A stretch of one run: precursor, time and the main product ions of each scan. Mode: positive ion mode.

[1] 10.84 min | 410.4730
strong (>30%): 410.4753
medium (5-30%): 86.0942 87.0319 93.0704 95.0863 97.1012 99.0838 101.0705 109.1008 110.1052 177.0696 184.0679 185.0807 242.2881 329.9888 348.3839 391.3591 408.4526

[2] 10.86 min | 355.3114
strong (>30%): 355.3137
medium (5-30%): 106.0642 117.0730 120.0448 121.1034 133.0830 148.0750 158.0861 159.0861 171.0947 172.0981 178.0502 193.1009 201.1215 284.2999 303.2614 339.2256 353.2755

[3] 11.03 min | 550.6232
strong (>30%): 101.0673 254.2868 268.2947 282.3174 284.2888 550.6245
medium (5-30%): 107.0867 124.0896 135.1127 138.1006 139.0881 217.1588 226.2511 255.1196 307.1564 307.3060 356.9352 548.5699

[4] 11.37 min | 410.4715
strong (>30%): 410.4707
medium (5-30%): 87.0800 91.0685 127.0748 128.0942 145.1021 184.0758 188.0762 200.0987 201.0559 213.0919 221.0491 224.1126 228.2322 270.3135 326.2867 395.3573 408.4763

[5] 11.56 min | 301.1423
strong (>30%): 175.0634
medium (5-30%): 118.0672 130.0684 143.0884 144.0913 146.0583 159.0687 160.0719 160.0920 174.0564 186.0590 192.0688 197.1016 199.0544 200.0692 214.0873 215.0788 240.1229

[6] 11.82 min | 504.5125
strong (>30%): 501.5154 504.5090
medium (5-30%): 96.0891 110.0696 110.0967 124.0942 135.1175 137.1306 163.1546 230.1100 252.2672 258.2826 284.2916 457.3532 459.2980 471.2006 501.4613 502.4171

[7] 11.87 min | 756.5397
strong (>30%): 184.0741 756.5334
medium (5-30%): 104.1047 175.0966 240.1382 257.1724 320.1491 337.2250 347.1866 455.1629 562.4347 592.5369 617.5115 631.1257 644.4184 696.4962 735.5384 739.5009

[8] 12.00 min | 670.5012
strong (>30%): 667.4045 670.5024
medium (5-30%): 119.0861 144.1296 149.0829 175.0969 237.1200 260.1511 288.2006 366.2431 385.2812 390.3821 552.3453 558.3832 559.3814 626.5108 667.4567 668.3941

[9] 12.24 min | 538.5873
strong (>30%): 536.5764 538.5889
medium (5-30%): 99.1054 101.0703 132.1004 135.1243 254.2807 264.2675 282.3167 284.2921 286.3134 287.1138 288.2142 422.7484 492.5524 503.4853 520.5883 534.9258

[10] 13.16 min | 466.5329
strong (>30%): 466.5349
medium (5-30%): 74.0904 81.0446 85.0992 93.0695 95.0941 102.0762 110.0823 124.0962 166.0981 184.1974 227.2036 245.2634 250.1062 380.3875 380.4496 417.2943 446.1785

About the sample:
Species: Pseudomonas aeruginosa
Mass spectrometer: maXis
Treatment: no bicarbonate (control)
Strain: PACF09
Project: Bicarbonate and Pseudomonas 3D
